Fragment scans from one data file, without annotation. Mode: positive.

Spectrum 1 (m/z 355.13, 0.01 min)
	111.02 [3]
	125.01 [3]
	197.08 [2]
	199.09 [2]
	211.00 [3]
	213.00 [2]
	221.24 [3]
	225.13 [2]
	227.06 [3]
	235.23 [3]
	239.24 [3]
	241.18 [2]
	253.19 [4]
	255.28 [3]
	267.02 [10]
	284.88 [13]
	301.30 [6]
	319.28 [33]
	320.37 [5]
	336.28 [90]
	337.23 [100]
	338.21 [13]
	355.16 [5]

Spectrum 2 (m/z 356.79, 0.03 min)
	125.08 [4]
	134.86 [9]
	139.83 [3]
	146.03 [5]
	162.24 [17]
	163.17 [8]
	176.03 [2]
	177.03 [6]
	189.02 [12]
	225.41 [3]
	240.79 [5]
	247.36 [10]
	255.13 [3]
	265.29 [24]
	268.01 [4]
	284.83 [7]
	285.84 [4]
	286.56 [4]
	289.26 [6]
	303.56 [12]
	310.53 [12]
	313.16 [5]
	320.44 [10]
	321.16 [20]
	322.21 [5]
	337.14 [3]
	338.34 [100]
	339.18 [54]

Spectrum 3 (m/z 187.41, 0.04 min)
	69.89 [11]
	73.98 [7]
	85.99 [2]
	87.95 [3]
	96.90 [3]
	115.98 [21]
	123.98 [52]
	126.96 [8]
	130.10 [19]
	130.96 [11]
	139.90 [3]
	141.01 [12]
	141.95 [12]
	143.03 [7]
	144.08 [18]
	145.07 [13]
	145.94 [100]
	151.11 [4]
	155.03 [5]
	158.01 [21]
	159.05 [23]
	159.99 [3]
	167.97 [18]
	168.90 [100]
	169.86 [37]
	171.09 [4]
	174.91 [3]
	178.11 [7]

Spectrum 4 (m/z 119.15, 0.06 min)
	57.76 [88]
	58.76 [100]
	59.85 [3]
	71.87 [42]
	72.84 [8]
	101.94 [3]
	102.80 [2]

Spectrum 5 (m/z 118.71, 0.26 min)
	57.78 [100]
	58.80 [72]
	59.76 [2]
	71.84 [62]
	72.96 [3]

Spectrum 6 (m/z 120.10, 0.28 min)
	57.78 [29]
	58.82 [79]
	59.83 [32]
	71.85 [5]
	72.85 [21]
	73.87 [84]
	101.01 [4]
	101.92 [100]
	102.77 [4]

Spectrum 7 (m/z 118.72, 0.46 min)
	57.77 [100]
	58.80 [81]
	59.79 [2]
	71.82 [54]
	72.79 [3]
	99.99 [3]

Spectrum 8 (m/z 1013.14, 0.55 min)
	805.24 [15]
	852.11 [24]
	865.44 [16]
	872.55 [14]
	893.00 [12]
	912.23 [10]
	922.36 [16]
	929.22 [17]
	932.51 [11]
	938.66 [24]
	943.58 [14]
	948.43 [13]
	953.12 [32]
	954.77 [11]
	955.37 [19]
	965.91 [14]
	969.29 [28]
	970.65 [16]
	981.73 [19]
	982.36 [15]
	983.19 [15]
	987.37 [17]
	988.64 [15]
	989.51 [40]
	993.96 [100]
	994.78 [42]
	995.56 [53]
	996.36 [14]

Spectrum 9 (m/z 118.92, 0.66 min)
	57.81 [100]
	58.77 [68]
	59.75 [7]
	71.82 [27]
	72.87 [2]
	99.95 [3]

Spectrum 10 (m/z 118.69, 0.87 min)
	57.91 [100]
	58.81 [90]
	59.74 [5]
	71.84 [40]
	99.85 [4]

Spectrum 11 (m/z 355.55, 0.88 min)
	164.83 [21]
	230.14 [5]
	240.18 [4]
	257.13 [3]
	265.23 [3]
	267.07 [19]
	270.91 [7]
	273.37 [6]
	284.84 [21]
	286.85 [29]
	288.13 [7]
	291.05 [3]
	296.00 [7]
	309.21 [10]
	310.42 [9]
	311.17 [6]
	313.41 [3]
	325.00 [8]
	326.42 [5]
	335.86 [15]
	336.37 [17]
	337.12 [100]
	338.06 [53]

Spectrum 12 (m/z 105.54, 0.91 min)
	59.87 [17]
	60.87 [10]
	61.55 [5]
	77.77 [11]
	78.96 [12]
	84.65 [57]
	86.89 [100]
	91.41 [18]
	92.23 [18]
	93.71 [27]
	99.32 [11]
	102.13 [63]

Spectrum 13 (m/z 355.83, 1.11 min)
	159.96 [8]
	164.89 [22]
	212.92 [4]
	225.97 [5]
	244.09 [3]
	254.05 [2]
	267.01 [21]
	269.13 [3]
	284.30 [4]
	285.01 [31]
	286.23 [4]
	286.94 [25]
	287.95 [8]
	288.83 [7]
	291.05 [5]
	294.87 [6]
	295.95 [6]
	296.81 [4]
	298.78 [2]
	308.93 [15]
	310.11 [6]
	311.13 [17]
	313.75 [5]
	320.27 [3]
	325.03 [5]
	336.95 [100]
	338.07 [42]
	339.12 [11]

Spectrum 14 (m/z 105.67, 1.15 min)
	58.82 [5]
	59.91 [100]
	60.73 [5]
	78.03 [22]
	78.82 [28]
	84.36 [4]
	84.86 [18]
	86.87 [54]
	87.89 [22]
	90.44 [25]
	91.89 [27]
	92.73 [16]
	93.86 [17]
	96.51 [11]
	97.04 [26]
	101.27 [6]
	105.92 [24]

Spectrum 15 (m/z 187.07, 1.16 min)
	87.82 [3]
	112.85 [3]
	123.86 [25]
	127.04 [2]
	128.07 [2]
	130.11 [7]
	139.94 [5]
	141.03 [2]
	141.99 [3]
	145.91 [3]
	157.89 [5]
	167.86 [100]
	168.93 [53]
	169.84 [8]
	170.95 [2]
	177.78 [4]

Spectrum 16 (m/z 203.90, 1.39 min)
	70.05 [3]
	73.82 [100]
	74.71 [6]
	112.97 [3]
	119.97 [3]
	134.93 [3]
	135.79 [2]
	139.96 [5]
	142.88 [18]
	143.88 [4]
	147.10 [4]
	157.05 [5]
	157.97 [3]
	160.90 [3]
	172.85 [3]
	175.01 [4]
	185.00 [36]
	185.92 [34]
	186.90 [12]
	191.96 [2]

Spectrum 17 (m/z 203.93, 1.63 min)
	69.71 [3]
	73.81 [100]
	74.92 [5]
	112.97 [7]
	113.99 [4]
	128.92 [2]
	130.14 [3]
	134.91 [3]
	139.99 [3]
	142.93 [16]
	143.98 [3]
	147.03 [4]
	156.96 [6]
	175.05 [3]
	184.99 [23]
	185.96 [22]
	186.90 [7]
	191.81 [4]

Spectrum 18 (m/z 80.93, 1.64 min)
	58.00 [3]
	60.85 [29]
	69.85 [100]
	78.80 [36]

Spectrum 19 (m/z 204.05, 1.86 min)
	73.84 [100]
	74.94 [3]
	113.07 [6]
	114.83 [2]
	118.01 [2]
	126.02 [3]
	134.99 [2]
	135.97 [2]
	139.88 [4]
	142.91 [18]
	146.97 [4]
	157.20 [4]
	158.00 [6]
	174.94 [3]
	183.14 [3]
	184.99 [30]
	185.95 [27]
	186.96 [8]
	192.13 [12]
	195.62 [5]

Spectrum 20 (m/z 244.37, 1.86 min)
	108.94 [3]
	119.90 [18]
	128.99 [8]
	129.90 [3]
	146.91 [45]
	148.01 [4]
	155.90 [4]
	167.87 [6]
	170.97 [3]
	174.93 [3]
	175.94 [5]
	176.82 [9]
	181.00 [31]
	185.03 [7]
	197.07 [4]
	197.96 [5]
	199.13 [4]
	199.99 [9]
	201.16 [3]
	209.05 [4]
	214.01 [3]
	215.04 [6]
	216.07 [5]
	217.04 [39]
	225.03 [35]
	226.10 [73]
	227.03 [100]
	227.98 [15]

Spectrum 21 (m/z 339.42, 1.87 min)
	110.96 [2]
	122.94 [2]
	127.97 [3]
	134.98 [2]
	141.92 [2]
	149.04 [3]
	156.08 [3]
	163.00 [3]
	170.02 [4]
	177.08 [3]
	184.17 [5]
	191.08 [2]
	191.95 [5]
	198.13 [5]
	205.14 [2]
	212.17 [6]
	226.15 [7]
	240.20 [7]
	254.17 [6]
	268.21 [6]
	282.22 [4]
	303.27 [48]
	304.27 [11]
	321.23 [100]
	322.25 [22]

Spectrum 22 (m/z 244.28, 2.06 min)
	106.76 [31]
	108.79 [2]
	119.97 [16]
	129.02 [5]
	146.89 [20]
	155.86 [2]
	167.86 [7]
	174.76 [100]
	175.86 [4]
	176.83 [9]
	181.02 [13]
	184.99 [3]
	198.11 [2]
	199.13 [2]
	200.06 [6]
	209.09 [2]
	214.98 [3]
	216.02 [2]
	217.00 [30]
	224.95 [36]
	226.07 [39]
	227.01 [53]
	228.15 [7]

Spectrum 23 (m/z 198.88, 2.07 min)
	137.93 [3]
	144.88 [3]
	154.02 [91]
	155.03 [10]
	162.89 [24]
	170.00 [2]
	179.96 [100]
	180.94 [16]

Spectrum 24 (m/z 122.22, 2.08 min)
	54.84 [5]
	59.02 [5]
	59.92 [6]
	64.92 [9]
	70.06 [11]
	73.98 [11]
	74.79 [52]
	75.97 [16]
	79.05 [20]
	79.98 [11]
	80.86 [24]
	81.79 [7]
	88.73 [5]
	92.96 [59]
	93.83 [10]
	95.06 [10]
	95.91 [12]
	99.29 [9]
	100.91 [4]
	102.00 [10]
	102.85 [100]
	103.88 [65]
	104.90 [34]
	106.79 [7]
	109.40 [7]
	109.95 [10]
	113.40 [24]
	122.17 [9]

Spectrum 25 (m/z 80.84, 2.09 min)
	60.89 [23]
	69.77 [100]
	78.83 [60]

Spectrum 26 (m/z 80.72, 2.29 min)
	60.83 [11]
	69.76 [100]
	72.01 [5]
	78.85 [40]

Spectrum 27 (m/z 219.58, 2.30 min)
	89.89 [21]
	90.64 [4]
	102.03 [4]
	105.90 [4]
	116.89 [55]
	117.93 [29]
	119.04 [37]
	129.04 [5]
	130.04 [10]
	132.88 [28]
	134.85 [4]
	147.04 [4]
	149.13 [3]
	150.94 [15]
	159.12 [10]
	161.02 [19]
	163.03 [5]
	173.17 [5]
	173.98 [14]
	175.05 [8]
	175.95 [100]
	176.96 [4]
	191.13 [17]
	192.11 [6]
	200.97 [73]
	202.00 [44]
	203.13 [17]
	210.70 [9]

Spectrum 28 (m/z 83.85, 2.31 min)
	54.85 [39]
	55.95 [5]
	56.91 [2]
	62.23 [6]
	62.87 [27]
	70.91 [17]
	71.89 [100]
	72.50 [5]
	80.79 [80]
	81.41 [4]
	83.95 [5]

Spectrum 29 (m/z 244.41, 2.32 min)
	83.83 [3]
	117.96 [7]
	119.94 [19]
	128.98 [6]
	129.96 [3]
	146.95 [39]
	147.94 [3]
	155.93 [4]
	167.87 [10]
	174.86 [3]
	175.93 [4]
	176.89 [5]
	179.86 [4]
	180.96 [39]
	184.04 [2]
	185.01 [6]
	198.04 [3]
	199.05 [5]
	200.01 [11]
	201.05 [3]
	208.89 [4]
	215.10 [4]
	216.09 [3]
	217.05 [40]
	225.02 [39]
	226.06 [70]
	227.03 [100]
	227.99 [12]

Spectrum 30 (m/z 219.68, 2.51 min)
	71.86 [2]
	83.94 [3]
	89.95 [20]
	94.94 [2]
	102.02 [5]
	116.81 [86]
	117.99 [9]
	118.91 [54]
	119.91 [9]
	122.08 [3]
	129.05 [3]
	129.93 [6]
	132.88 [20]
	134.26 [4]
	148.15 [6]
	150.88 [8]
	159.11 [5]
	161.03 [21]
	173.11 [7]
	173.84 [3]
	176.02 [100]
	176.92 [7]
	188.98 [4]
	192.21 [3]
	200.98 [92]
	202.02 [29]
	202.90 [5]
	216.40 [3]

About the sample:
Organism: Streptomyces coelicolor
Instrument: LTQ FT
Preparation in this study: nanoDESI-MS directly from colonies on agar; polar and non-polar extraction solvents; LTQ FT instrument.
Material: colony on agar
Time: day 4
Treatment: HYM signaling metabolite
Method: nanoDESI-MS polar
Data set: Streptomyces coelicolor vs. bacterial signaling molecules
